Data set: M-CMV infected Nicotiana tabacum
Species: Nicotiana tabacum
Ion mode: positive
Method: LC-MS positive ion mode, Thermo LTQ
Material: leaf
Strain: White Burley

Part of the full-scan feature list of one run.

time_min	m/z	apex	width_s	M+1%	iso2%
4.22	326.2	1.6e4	6	-	-
4.23	217.2	6.8e4	3	-	-
4.23	194.3	6.0e4	2	-	-
4.23	250.2	5.4e4	2	-	-
4.23	522.4	2.7e4	2	-	-
4.23	255.3	2.5e4	3	-	-
4.23	412.5	2.5e4	3	-	-
4.23	494.5	2.1e4	3	-	-
4.23	554.5	1.5e4	6	-	-
4.24	274.1	2.2e4	3	-	-
4.24	361.4	1.5e4	2	-	-
4.24	356.4	1.3e4	5	-	-
4.24	390.3	4.0e4	4	-	-
4.24	276.0	3.1e4	2	-	-
4.24	505.4	2.3e4	2	-	-
4.24	257.2	1.9e4	3	-	-
4.24	259.2	1.4e4	3	-	-
4.25	309.2	5.2e4	2	27	-
4.25	260.2	4.4e4	2	20	-
4.25	295.3	3.0e4	4	-	-
4.25	916.4	2.5e4	3	-	-
4.25	836.6	2.4e4	3	72	-
4.25	243.2	1.5e4	5	-	-
4.26	238.2	3.1e4	2	-	-
4.26	482.9	2.1e4	4	-	-
4.26	375.3	1.7e4	3	-	-
4.26	518.3	1.7e4	3	-	-
4.26	367.4	1.5e4	9	-	-
4.26	820.8	1.5e4	5	-	-
4.27	559.6	2.1e4	2	-	-
4.27	237.3	2.0e4	2	-	-
4.27	489.5	1.6e4	5	-	-
4.27	362.1	2.6e4	7	-	-
4.27	537.2	2.0e4	9	-	-
4.27	411.4	1.4e4	4	-	-
4.28	406.4	2.5e4	2	-	-
4.28	446.5	2.2e4	2	-	-
4.28	346.3	2.0e4	4	-	-
4.28	554.0	1.7e4	3	-	-
4.28	687.6	1.5e4	3	-	-
4.29	268.1	6.0e4	2	26	-
4.29	954.5	5.7e4	2	65	-
4.29	433.5	4.2e4	2	-	-
4.29	492.3	1.9e4	2	-	-
4.29	687.1	1.8e4	3	-	-
4.29	418.3	1.5e4	2	-	-
4.29	267.4	1.4e4	3	-	-
4.29	909.7	1.4e4	1	-	-
4.29	478.6	1.4e4	3	-	-
4.29	459.5	1.3e4	6	-	-
4.29	315.2	2.7e4	2	-	-
4.29	316.1	2.6e4	2	-	-
4.29	639.9	1.9e4	3	-	-
4.29	298.2	1.8e4	4	-	-
4.29	273.2	1.7e4	3	-	-
4.31	92.3	3.9e4	17	-	-
4.31	178.1	2.1e4	9	-	-
4.32	323.3	5.7e4	2	-	-
4.32	967.4	1.4e4	2	-	-
4.32	856.1	5.0e4	2	42	24
4.32	179.2	2.2e4	10	-	-
4.32	905.4	1.5e4	3	-	-
4.32	282.2	1.3e4	4	-	-
4.33	405.3	4.0e4	2	-	-
4.33	226.1	2.8e4	3	-	-
4.33	390.2	2.6e4	3	-	-
4.33	413.4	2.2e4	9	-	-
4.33	520.2	2.2e4	2	-	-
4.33	861.6	2.0e4	2	-	-
4.33	337.3	2.0e4	3	-	-
4.33	839.4	1.7e4	4	-	-
4.33	404.4	1.7e4	4	-	-
4.34	488.2	6.4e4	2	33	22
4.34	493.4	5.4e4	2	38	-
4.34	300.3	3.4e4	3	-	-
4.34	286.3	3.3e4	3	-	-
4.34	521.2	1.4e4	6	-	-
4.35	190.1	5.2e4	2	-	-
4.35	381.4	4.4e4	2	27	-
4.35	85.1	3.0e4	59	-	-
4.35	387.4	1.7e4	3	-	-
4.35	376.1	1.5e4	3	-	-
4.35	475.4	1.5e4	2	-	-
4.35	331.3	2.8e4	2	-	-
4.35	344.4	2.7e4	2	-	-
4.35	578.7	1.7e4	4	-	-
4.36	351.5	3.4e4	3	-	-
4.36	330.2	2.9e4	2	-	-
4.36	173.1	2.2e4	17	-	-
4.36	162.0	1.9e4	9	-	-
4.36	518.2	1.8e4	3	-	-
4.36	440.4	1.7e4	3	-	-
4.36	625.5	1.5e4	6	-	-
4.36	103.0	1.5e4	14	-	-
4.36	285.3	1.5e4	8	-	-
4.36	557.4	1.4e4	5	-	-
4.37	116.0	5.1e4	23	-	-
4.37	365.3	2.0e4	3	-	-
4.37	355.1	1.8e4	4	-	-
4.37	684.8	1.5e4	2	-	-
4.37	579.3	1.4e4	4	-	-
4.37	206.1	5.8e4	2	-	-
4.37	211.1	2.9e4	3	-	-
4.37	189.1	2.7e4	4	-	-
4.37	605.9	2.2e4	1	29	-
4.37	376.5	2.0e4	2	-	-
4.37	459.4	1.8e4	4	-	-
4.37	496.5	1.5e4	3	43	-
4.37	805.3	1.4e4	2	-	-
4.37	423.3	1.4e4	4	-	-
4.38	220.1	7.2e4	2	22	26
4.38	389.3	1.8e4	3	-	-
4.38	416.2	1.4e4	4	-	-
4.39	225.2	2.6e4	3	-	-
4.39	561.5	2.3e4	3	35	-
4.39	115.1	1.9e4	19	-	-
4.39	556.2	1.5e4	6	-	-
4.40	856.1	3.3e4	3	-	-
4.40	428.2	3.0e4	2	-	-
4.40	861.6	2.5e4	3	53	-
4.40	492.4	2.0e4	2	-	-
4.40	308.1	1.7e4	3	-	-
4.40	424.1	1.6e4	2	-	-
4.40	763.5	1.5e4	14	-	-
4.40	777.5	1.4e4	4	-	-
4.40	295.4	4.4e4	6	-	-
4.40	303.5	2.8e4	7	-	-
4.41	823.4	3.7e4	3	-	-
4.41	839.3	2.3e4	4	57	-
4.41	380.2	2.1e4	2	-	-
4.41	381.4	2.1e4	5	-	-
4.41	385.4	1.8e4	2	-	-
4.41	320.2	1.6e4	2	-	-
4.42	319.1	3.4e4	3	-	-
4.42	505.4	2.1e4	3	-	-
4.42	500.2	1.9e4	5	-	-
4.42	318.3	1.6e4	2	-	-
4.43	788.5	4.1e4	16	-	-
4.43	483.1	3.4e4	6	-	-
4.43	258.2	2.7e4	2	-	-
4.43	850.8	2.2e4	2	-	-
4.43	813.7	2.1e4	6	-	-
4.43	540.3	1.7e4	12	-	-
4.43	552.6	1.7e4	3	-	-
4.43	541.3	1.7e4	5	-	-
4.43	263.3	1.5e4	3	-	-
4.43	538.2	2.0e4	3	-	-
4.43	297.1	2.0e4	17	-	-
4.43	502.2	1.9e4	6	-	-
4.43	851.3	1.6e4	7	-	-
4.43	107.0	1.6e4	36	-	-
4.44	587.5	1.6e4	10	-	-
4.45	967.5	4.8e4	5	63	21
4.45	829.5	3.4e4	3	52	-
4.45	966.8	1.8e4	4	-	-
4.45	989.6	1.6e4	3	-	-
4.46	379.3	3.9e4	2	-	-
4.47	226.1	2.9e4	3	-	-
4.47	448.2	2.5e4	3	-	-
4.47	324.2	2.3e4	5	-	-
4.47	477.6	1.9e4	4	40	-
4.47	582.2	1.9e4	8	-	-
4.47	329.4	1.7e4	4	-	-
4.47	472.3	1.3e4	4	-	-
4.47	222.1	5.1e4	2	-	-
4.47	358.5	4.4e4	2	-	-
4.47	346.2	3.7e4	2	-	-
4.47	522.8	2.6e4	3	-	-
4.47	427.5	2.2e4	3	-	-
4.47	157.1	1.8e4	16	-	-
4.47	558.2	1.7e4	2	-	-
4.47	453.4	1.6e4	4	-	-
4.47	589.7	1.4e4	4	-	-
4.48	433.4	7.8e4	2	30	-
4.48	295.3	4.3e4	4	-	-
4.48	411.1	3.3e4	2	33	-
4.48	407.4	2.7e4	4	-	-
4.48	977.5	1.9e4	1	-	-
4.48	976.5	1.9e4	1	-	-
4.48	579.4	1.9e4	3	60	-
4.48	903.7	1.5e4	3	-	-
4.49	389.3	4.5e4	3	-	-
4.49	428.2	2.6e4	4	-	-
4.49	328.3	2.4e4	3	-	-
4.49	390.3	2.4e4	3	-	-
4.49	231.1	1.9e4	5	-	-
4.49	337.2	1.7e4	3	-	-
4.49	117.1	1.6e4	17	-	-
4.49	383.5	1.5e4	9	-	-
4.49	841.7	1.4e4	5	-	-
4.49	414.4	1.4e4	6	-	-
4.49	396.4	1.3e4	6	-	-
4.50	598.4	3.5e4	2	50	-
4.50	638.4	2.1e4	2	-	-
4.50	143.1	2.1e4	23	-	-
4.50	637.4	2.1e4	3	-	-
4.50	387.5	1.8e4	4	-	-
4.50	787.9	1.8e4	3	-	-
4.50	639.4	1.6e4	4	-	-
4.50	124.0	4.3e4	23	-	-
4.50	258.1	3.7e4	2	30	-
4.50	172.2	3.0e4	3	-	-
4.50	791.4	2.6e4	2	-	-
4.50	313.3	2.5e4	3	-	-
4.50	603.5	2.2e4	2	59	-
4.50	361.4	2.2e4	4	-	-
4.50	452.2	2.1e4	4	-	-
4.50	148.1	1.9e4	21	-	-
4.50	129.0	1.8e4	24	-	-
4.50	155.1	1.7e4	22	-	-
4.50	263.3	1.7e4	3	-	-
4.50	904.2	1.6e4	6	-	-
4.50	314.3	1.6e4	3	-	-
4.50	535.5	1.5e4	5	-	-
4.50	321.3	1.4e4	6	-	-
4.51	291.1	6.6e4	2	23	-
4.51	305.2	6.3e4	3	29	-
4.51	363.3	6.3e4	2	24	-
4.51	323.2	2.7e4	2	-	-
4.51	352.3	2.4e4	2	-	-
4.51	546.5	2.3e4	4	-	-
4.51	385.3	1.7e4	3	-	-
4.51	353.3	1.4e4	7	-	-
4.52	325.4	5.0e4	2	-	-
4.52	340.3	2.1e4	4	-	-
4.52	880.3	1.3e4	5	-	-
4.53	288.1	7.6e4	3	-	-
4.53	295.9	4.6e4	13	-	-
4.53	547.6	1.3e4	6	-	-
4.53	524.4	5.8e4	2	49	-
4.53	523.4	5.7e4	5	-	-
4.53	393.4	2.8e4	4	-	-
4.53	545.5	2.2e4	7	-	-
4.53	777.4	1.8e4	1	67	-
4.54	212.1	5.4e4	2	-	-
4.54	700.5	1.7e4	2	-	-
4.55	425.4	5.0e4	2	24	-
4.55	230.2	4.6e4	2	-	-
4.55	574.4	2.5e4	2	-	-
4.55	252.2	2.3e4	2	-	-
4.55	837.7	2.1e4	4	-	-
4.55	670.4	2.0e4	3	-	-
4.55	680.0	1.7e4	3	-	-
4.55	219.1	1.6e4	12	-	-
4.55	626.5	1.3e4	5	-	-
4.55	408.3	1.3e4	8	-	-
4.55	420.3	6.8e4	2	28	-
4.55	357.2	2.2e4	3	-	-
4.55	843.5	1.6e4	2	74	-
4.55	728.4	1.6e4	4	-	-
4.55	401.3	1.4e4	4	-	-
4.56	845.6	3.1e4	3	53	-
4.56	838.4	2.4e4	6	73	-
4.56	733.3	2.0e4	2	58	-
4.56	419.6	2.0e4	3	-	-
4.56	579.1	2.0e4	2	-	-
4.56	507.5	1.7e4	3	-	-
4.56	812.7	1.6e4	15	-	-
4.56	684.8	1.4e4	4	-	-
4.57	372.3	6.6e4	2	40	-
4.57	454.5	6.5e4	2	-	-
4.57	455.2	5.5e4	2	26	-
4.57	522.4	4.0e4	1	-	-
4.57	286.4	2.7e4	5	-	-
4.57	584.4	1.8e4	1	56	-
4.57	416.4	1.7e4	10	-	-
4.57	610.4	1.6e4	13	-	-
4.57	922.7	1.4e4	2	-	-
4.57	588.5	1.3e4	8	-	-
4.57	377.3	3.9e4	4	35	-
4.57	583.2	2.3e4	2	-	-
4.57	616.4	1.8e4	3	-	-
4.57	498.3	1.7e4	3	-	-
4.57	905.2	1.6e4	4	-	-
4.57	600.3	1.4e4	3	-	-
4.57	689.1	1.3e4	2	-	-
4.58	702.2	2.7e4	3	-	-
4.58	904.6	1.8e4	4	-	-
4.58	707.7	1.8e4	5	-	-
4.58	519.2	1.6e4	3	-	-
4.58	390.6	1.6e4	2	-	-
4.59	214.2	3.4e4	3	-	-
4.59	312.3	2.8e4	2	-	-
4.59	467.2	2.5e4	2	47	-
4.59	313.4	2.1e4	2	-	-
4.59	291.3	1.8e4	2	-	-
4.59	623.3	1.7e4	2	-	-
4.59	311.4	1.6e4	3	-	-
4.59	687.1	1.6e4	1	54	-
4.59	409.5	1.3e4	4	-	-
4.59	669.5	1.8e4	3	-	-
4.59	670.7	1.7e4	3	-	-
4.60	256.2	5.2e4	2	-	-
4.60	253.2	2.6e4	2	-	-
4.60	365.4	2.1e4	2	-	-
4.60	272.2	1.7e4	4	-	-
4.60	826.5	1.5e4	4	-	-
4.60	885.9	1.4e4	3	-	-
4.60	910.4	1.3e4	4	-	-
4.61	804.7	3.9e4	2	-	-
4.61	827.5	3.6e4	2	74	-
4.61	450.3	2.8e4	2	-	-
4.61	586.3	2.1e4	2	-	-
4.61	504.9	1.8e4	2	-	-
4.61	686.1	1.6e4	2	-	-
4.61	685.2	1.3e4	2	-	-
4.61	352.3	1.3e4	2	-	-
4.61	829.6	2.8e4	2	-	-
4.61	370.5	2.7e4	3	-	-
4.61	509.0	1.8e4	3	-	-
4.61	510.1	1.7e4	4	-	-
4.61	819.6	1.4e4	7	-	-
4.62	268.0	6.6e4	2	-	-
4.62	803.5	2.4e4	4	-	-
4.62	879.0	1.7e4	3	-	-
4.62	82.3	1.6e4	10	-	-
4.62	296.8	1.5e4	4	-	-
4.62	299.2	1.5e4	3	-	-
4.63	207.2	5.7e4	4	-	-
4.63	240.1	3.1e4	2	-	-
4.63	282.1	2.2e4	2	-	-
4.63	430.5	1.8e4	1	-	-
4.63	144.1	1.8e4	8	-	-
4.63	247.2	1.5e4	3	-	-
4.63	943.0	1.5e4	4	-	-
4.63	504.1	3.6e4	4	-	-
4.63	254.2	2.6e4	3	-	-
4.63	903.5	1.8e4	4	-	-
4.63	326.1	1.7e4	5	-	-
4.64	473.3	6.5e4	2	35	-
4.64	967.1	5.2e4	2	37	-
4.64	386.2	3.9e4	2	-	-
4.64	704.0	3.4e4	1	-	-
4.64	395.3	3.2e4	2	-	-
4.64	392.2	2.6e4	3	-	-
4.64	238.2	1.4e4	3	-	-
4.65	391.2	5.8e4	3	-	-
4.65	388.2	5.0e4	2	-	-
4.65	373.2	2.7e4	4	-	-
4.65	891.6	2.2e4	3	-	-
4.65	396.4	1.9e4	3	-	-
4.65	375.3	1.8e4	4	-	-
4.65	699.6	1.8e4	3	-	-
4.65	563.4	1.6e4	3	-	-
4.65	457.2	1.6e4	3	-	-
4.65	397.4	1.4e4	4	-	-
4.65	772.6	1.4e4	3	-	-
4.65	881.5	1.3e4	3	-	-
4.65	255.3	2.6e4	6	-	-
4.65	462.6	2.4e4	3	50	-
4.65	320.3	1.6e4	2	-	-
4.66	507.6	6.9e4	2	40	23
4.66	261.2	4.0e4	2	25	-
4.66	286.6	3.6e4	2	-	-
4.66	127.1	1.9e4	12	-	-
4.66	442.2	1.7e4	3	-	-
4.66	692.4	1.6e4	4	-	-
4.66	734.3	1.4e4	7	-	-
4.67	337.4	6.2e4	2	-	-
4.67	316.3	4.7e4	2	-	-
4.67	335.4	2.5e4	2	-	-
4.67	192.2	2.1e4	9	-	-
4.67	644.0	2.0e4	3	-	-
4.67	664.2	1.9e4	3	-	-
4.67	649.3	1.8e4	4	-	-
4.67	650.7	1.4e4	3	-	-
4.67	447.3	1.4e4	6	-	-
4.68	269.3	5.0e4	3	-	-
4.68	313.3	3.8e4	3	-	-
4.68	270.3	2.1e4	3	-	-
4.68	329.2	2.0e4	3	-	-
4.68	776.5	1.8e4	4	-	-
4.68	645.2	1.7e4	4	63	-
4.68	648.8	1.5e4	4	-	-
4.68	284.3	1.5e4	3	-	-
4.68	91.9	1.5e4	3	-	-
4.68	92.2	2.5e4	16	-	-
4.68	809.2	1.9e4	3	-	-
4.68	840.1	1.7e4	2	-	-
4.68	838.8	1.6e4	4	-	-
4.68	219.1	1.3e4	8	-	-
4.69	471.4	3.1e4	2	33	-
4.69	810.6	2.0e4	8	-	-
4.69	903.8	1.9e4	11	-	-
4.69	441.4	1.9e4	9	-	-
4.70	466.2	5.4e4	3	25	-
4.70	363.3	1.7e4	3	-	-
4.70	358.1	1.5e4	6	-	-
4.70	469.5	1.5e4	4	-	-
4.71	174.1	2.9e4	4	-	-
4.71	971.5	2.3e4	4	-	-
4.71	994.9	2.3e4	3	-	-
4.71	833.2	2.0e4	3	-	-
4.71	402.2	1.4e4	9	-	-
4.71	235.1	5.3e4	3	-	-
4.71	389.4	5.2e4	2	-	-
4.71	236.1	2.7e4	5	-	-
4.71	677.1	1.6e4	2	-	-
4.71	547.5	1.4e4	3	-	-
4.71	249.1	1.4e4	5	-	-
